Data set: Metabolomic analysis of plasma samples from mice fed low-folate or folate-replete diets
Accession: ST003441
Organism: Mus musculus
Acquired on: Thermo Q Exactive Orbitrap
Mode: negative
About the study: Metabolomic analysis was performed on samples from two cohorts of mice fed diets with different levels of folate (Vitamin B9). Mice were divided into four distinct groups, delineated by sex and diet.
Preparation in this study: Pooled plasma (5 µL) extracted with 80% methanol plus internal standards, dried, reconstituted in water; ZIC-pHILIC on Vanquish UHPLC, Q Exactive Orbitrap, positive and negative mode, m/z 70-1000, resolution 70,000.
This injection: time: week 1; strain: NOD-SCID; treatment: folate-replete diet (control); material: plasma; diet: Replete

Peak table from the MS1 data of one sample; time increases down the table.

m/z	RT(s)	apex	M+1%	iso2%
746.749	1090	6.7e4	-	-
693.766	1090	6.4e4	-	-
669.803	1090	6.3e4	-	-
799.731	1090	6.3e4	-	-
518.842	1090	5.9e4	-	-
828.752	1090	5.8e4	-	-
849.404	1090	5.6e4	-	-
862.733	1090	3.9e4	-	-
489.857	1090	3.7e4	-	-
296.941	1092	2.1e5	-	-
211.958	1092	1.4e5	-	-
624.808	1092	1.2e5	-	-
604.811	1092	1.2e5	-	-
116.929	1092	1.0e5	-	-
571.825	1092	9.0e4	-	-
317.922	1092	8.9e4	-	-
755.774	1092	7.1e4	-	-
567.804	1092	7.1e4	-	-
898.749	1092	6.7e4	-	-
722.787	1092	6.4e4	-	-
383.894	1092	6.3e4	52	-
186.979	1092	5.6e4	-	-
194.906	1092	5.5e4	-	-
946.670	1092	5.4e4	-	-
445.864	1092	5.0e4	-	-
820.765	1092	4.9e4	-	-
775.770	1092	4.8e4	-	-
510.855	1092	3.9e4	-	-
392.382	1092	3.8e4	-	-
106.994	1093	1.9e5	-	-
408.856	1093	1.7e5	19	-
628.774	1093	1.2e5	-	-
351.909	1093	1.1e5	-	-
580.851	1093	8.3e4	-	-
543.841	1093	7.6e4	-	-
792.782	1093	7.1e4	-	-
331.913	1093	6.4e4	-	-
616.822	1093	6.0e4	-	-
649.807	1093	5.8e4	-	-
620.786	1093	5.7e4	-	-
754.736	1093	4.6e4	-	-
881.736	1093	4.5e4	-	-
456.835	1094	2.5e5	-	-
145.986	1094	1.5e5	-	-
562.801	1094	1.0e5	-	-
408.914	1094	9.2e4	-	-
734.738	1094	8.3e4	-	-
673.770	1094	7.9e4	-	-
640.782	1094	6.9e4	-	-
474.886	1094	6.6e4	-	-
81.015	1094	6.2e4	-	-
563.839	1094	6.1e4	-	-
681.757	1094	4.6e4	-	-
328.889	1094	4.3e4	-	-
416.843	1095	4.6e5	8	-
302.949	1095	1.7e5	-	-
368.921	1095	1.6e5	-	-
840.706	1095	1.0e5	-	-
236.977	1095	1.0e5	-	-
343.922	1095	5.4e4	-	-
587.799	1095	5.2e4	-	-
288.896	1095	4.9e4	-	-
726.749	1095	4.6e4	-	-
595.786	1095	4.5e4	-	-
701.754	1095	4.2e4	-	-
514.878	1095	4.0e4	-	-
522.807	1096	1.6e5	-	-
352.869	1096	5.8e4	-	-
363.860	1096	4.7e4	-	-
352.948	1096	4.3e4	-	-
190.976	1096	4.3e4	-	-
656.756	1096	4.0e4	-	-
461.838	1096	3.9e4	-	-
196.985	1098	3.4e5	-	-
125.005	1098	2.5e5	-	-
262.956	1098	1.5e5	-	-
644.747	1098	8.5e4	27	-
164.959	1098	6.7e4	-	-
195.984	1098	6.2e4	-	-
293.904	1098	5.8e4	-	-
277.930	1098	5.4e4	-	-
424.830	1098	5.1e4	-	-
469.825	1098	5.0e4	-	-
872.652	1098	5.0e4	-	-
856.680	1098	5.0e4	-	-
286.975	1098	4.7e4	-	-
172.966	1098	3.8e4	-	-
123.902	1099	4.3e5	-	-
366.845	1099	4.2e5	5	-
200.942	1099	3.7e5	-	-
131.013	1099	3.1e5	-	-
472.809	1099	1.8e5	-	-
538.781	1099	1.2e5	-	-
312.876	1099	9.1e4	-	-
578.774	1099	7.9e4	-	-
766.688	1099	5.6e4	-	-
750.714	1099	5.5e4	46	-
91.022	1100	4.1e5	-	-
432.817	1100	3.0e5	11	-
660.721	1100	6.4e4	50	37
304.870	1100	5.2e4	-	-
130.012	1100	4.8e4	-	-
418.841	1100	4.5e4	-	-
184.930	1100	4.4e4	-	-
333.896	1100	4.0e4	-	-
399.868	1100	3.8e4	-	-
448.791	1101	2.6e5	-	-
230.931	1101	9.1e4	-	-
296.902	1101	5.7e4	-	-
493.786	1101	4.3e4	-	-
554.756	1102	1.1e5	-	-
227.932	1102	1.0e5	-	-
450.789	1102	7.4e4	-	-
594.748	1102	5.7e4	-	-
676.697	1102	5.6e4	-	-
782.661	1102	5.6e4	-	-
158.950	1102	5.5e4	-	-
610.724	1102	5.2e4	-	-
477.812	1102	4.6e4	41	-
485.798	1102	4.6e4	-	-
141.974	1102	4.6e4	-	-
798.635	1102	4.4e4	-	-
474.807	1102	4.0e4	-	-
382.819	1104	3.4e5	-	-
74.968	1104	1.7e5	-	-
488.783	1104	1.5e5	-	-
344.824	1104	1.3e5	-	-
504.757	1104	1.2e5	-	-
161.960	1104	7.9e4	-	-
368.843	1104	7.8e4	-	-
243.905	1104	6.9e4	-	-
466.762	1104	6.2e4	-	-
434.815	1104	5.6e4	-	-
238.898	1104	5.5e4	-	-
309.878	1104	5.0e4	-	-
490.781	1104	4.7e4	-	-
203.913	1104	4.5e4	-	-
506.755	1104	4.3e4	-	-
692.670	1104	4.1e4	-	-
708.644	1104	3.9e4	-	-
202.941	1104	3.8e4	-	-
222.924	1105	5.1e5	-	-
398.793	1105	2.2e5	-	-
464.765	1105	1.9e5	-	-
194.908	1105	1.5e5	-	-
172.926	1105	1.5e5	-	-
162.948	1105	1.3e5	-	-
200.904	1105	9.9e4	-	-
360.798	1105	9.7e4	-	-
570.730	1105	9.5e4	-	-
384.817	1105	9.1e4	-	-
320.844	1105	7.9e4	-	-
336.818	1105	7.9e4	-	-
224.922	1105	7.6e4	-	-
180.933	1105	7.4e4	-	-
221.923	1105	4.7e4	-	-
349.870	1105	4.5e4	-	-
259.879	1105	4.0e4	-	-
501.773	1105	3.9e4	-	-
358.800	1106	2.9e5	-	-
292.828	1106	2.5e5	-	-
156.914	1106	1.1e5	-	-
374.774	1106	1.1e5	-	-
414.767	1106	9.1e4	-	-
520.731	1106	8.3e4	-	-
586.704	1106	7.1e4	-	-
294.826	1106	6.9e4	-	-
400.791	1106	6.2e4	-	-
156.940	1106	4.9e4	-	-
142.977	1106	4.3e4	-	-
416.765	1106	3.8e4	-	-
89.025	1107	3.0e5	-	-
216.916	1107	1.8e5	-	-
536.704	1107	3.9e4	-	-
522.729	1107	3.7e4	-	-
123.902	1108	4.3e5	-	-
480.738	1108	1.1e5	-	-
97.984	1108	1.0e5	-	-
602.677	1108	4.2e4	-	-
496.712	1110	5.0e4	-	-
482.736	1111	4.6e4	-	-
89.025	1117	2.9e5	-	-
154.063	1118	5.1e4	-	-
89.025	1128	2.7e5	-	-
154.948	1129	4.8e5	-	-
94.993	1133	2.2e5	-	-
114.936	1135	7.7e4	-	-
262.904	1139	6.1e4	-	-
160.910	1141	4.3e4	-	-
114.936	1145	9.0e4	-	-
89.025	1149	2.8e5	-	-
123.902	1150	2.7e5	-	-
121.030	1151	1.8e5	-	-
123.902	1155	2.6e5	-	-
162.960	1158	3.8e5	-	-
94.993	1162	2.3e5	-	-
114.936	1163	8.0e4	-	-
123.902	1164	2.5e5	-	-
89.025	1166	2.9e5	-	-
89.025	1174	2.9e5	-	-
123.902	1177	2.5e5	-	-
114.936	1194	7.8e4	-	-
94.993	1195	3.0e5	-	-
